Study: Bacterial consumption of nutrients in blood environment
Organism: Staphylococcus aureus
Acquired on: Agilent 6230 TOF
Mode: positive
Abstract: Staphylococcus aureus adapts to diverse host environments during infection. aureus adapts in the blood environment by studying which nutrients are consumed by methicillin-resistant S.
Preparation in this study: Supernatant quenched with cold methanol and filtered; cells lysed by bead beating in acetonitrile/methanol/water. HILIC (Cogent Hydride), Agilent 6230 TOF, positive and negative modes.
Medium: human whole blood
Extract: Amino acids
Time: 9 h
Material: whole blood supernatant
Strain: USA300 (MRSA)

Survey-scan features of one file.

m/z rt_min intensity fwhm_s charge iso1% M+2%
148.123 4.75 1.1e4 14 - - -
197.120 4.77 2.9e4 100 - - -
314.219 4.77 9.0e3 18 - - -
78.091 4.79 3.4e4 142 - - -
369.263 4.79 9.0e3 43 - - -
268.109 4.80 1.4e4 13 - - -
474.110 4.80 7.7e3 53 - - -
771.132 4.80 6.8e3 8 - - -
133.135 4.82 2.6e4 23 - - -
168.121 4.82 1.6e4 93 - - -
305.166 4.82 1.5e4 45 - - -
131.962 4.82 8.4e3 68 - - -
355.128 4.82 7.5e3 29 - - -
196.096 4.82 7.0e3 8 - - -
141.136 4.82 6.9e3 93 - - -
564.356 4.84 9.1e3 18 - - -
293.175 4.84 9.1e3 34 - - -
931.598 4.84 7.2e3 9 - - -
881.355 4.85 1.2e4 46 1 60 -
413.311 4.85 1.1e4 19 - - -
322.196 4.85 9.4e3 20 - - -
1129.496 4.85 8.1e3 634 - - -
218.155 4.85 8.0e3 14 - - -
540.324 4.85 7.0e3 21 - - -
313.056 4.87 2.7e4 13 - - -
147.103 4.87 2.4e4 42 - - -
1118.470 4.87 1.5e4 10 1 53 -
269.030 4.87 1.1e4 12 - - -
169.092 4.87 9.5e3 21 - - -
249.158 4.87 8.3e3 7 - - -
335.039 4.87 7.7e3 10 - - -
181.106 4.89 2.3e4 120 - - -
561.235 4.89 1.5e4 204 - - -
92.071 4.89 1.4e4 176 - - -
210.115 4.89 1.0e4 30 - - -
1096.497 4.89 9.1e3 9 1 64 -
125.063 4.89 9.1e3 30 - - -
505.199 4.89 7.4e3 22 - - -
496.403 4.89 7.1e3 13 - - -
90.976 4.90 2.2e4 48 - - -
605.145 4.90 1.0e4 19 - - -
158.965 4.90 7.4e3 57 - - -
218.151 4.90 7.1e3 8 - - -
349.179 4.92 1.1e4 65 - - -
472.113 4.92 1.1e4 90 - - -
232.087 4.92 1.0e4 11 - - -
141.090 4.92 9.5e3 77 - - -
881.278 4.92 9.0e3 17 - - -
190.025 4.94 2.9e4 10 - - -
215.069 4.94 2.4e4 13 - - -
881.363 4.94 1.1e4 17 - - -
405.119 4.94 8.3e3 25 - - -
452.378 4.94 8.1e3 19 - - -
824.307 4.94 7.1e3 43 - - -
165.104 4.95 1.1e4 32 - - -
136.126 4.95 1.1e4 14 - - -
250.181 4.95 9.7e3 41 - - -
293.171 4.95 8.5e3 29 - - -
318.226 4.95 7.4e3 10 - - -
178.127 4.97 2.5e4 45 - - -
428.375 4.97 2.5e4 15 - - -
429.318 4.97 1.6e4 7 - - -
408.334 4.97 1.1e4 22 - - -
314.223 4.97 1.0e4 20 - - -
169.093 4.97 1.0e4 23 - - -
429.371 4.97 9.9e3 8 - - -
430.165 4.97 8.9e3 38 - - -
407.336 4.97 8.5e3 28 - - -
279.215 4.97 7.7e3 26 - - -
279.158 4.97 7.7e3 8 - - -
472.342 4.97 7.5e3 7 - - -
575.483 4.97 7.3e3 12 - - -
540.436 4.97 7.0e3 15 - - -
62.059 4.97 6.9e3 34 - - -
448.345 4.99 3.1e4 16 1 38 -
108.042 4.99 1.5e4 104 - - -
394.251 4.99 1.2e4 9 - - -
99.001 4.99 1.1e4 44 - - -
478.324 4.99 8.9e3 10 - - -
533.395 4.99 8.9e3 12 - - -
125.065 4.99 8.8e3 33 - - -
452.386 4.99 8.8e3 8 - - -
103.129 4.99 8.4e3 44 - - -
965.473 4.99 7.5e3 226 - - -
501.375 4.99 7.1e3 13 - - -
111.064 5.00 2.0e4 46 - - -
90.091 5.00 1.6e4 153 - - -
368.428 5.00 1.3e4 13 - - -
108.079 5.00 1.3e4 105 - - -
376.182 5.00 1.3e4 10 - - -
399.192 5.00 1.1e4 41 - - -
322.193 5.00 1.1e4 19 - - -
356.293 5.00 7.9e3 10 - - -
161.034 5.00 7.4e3 9 - - -
204.127 5.00 7.0e3 12 - - -
559.520 5.02 3.3e4 46 1 39 -
473.107 5.02 3.0e4 207 - - -
173.031 5.02 1.5e4 51 - - -
322.196 5.02 8.1e3 6 - - -
425.212 5.02 6.9e3 26 - - -
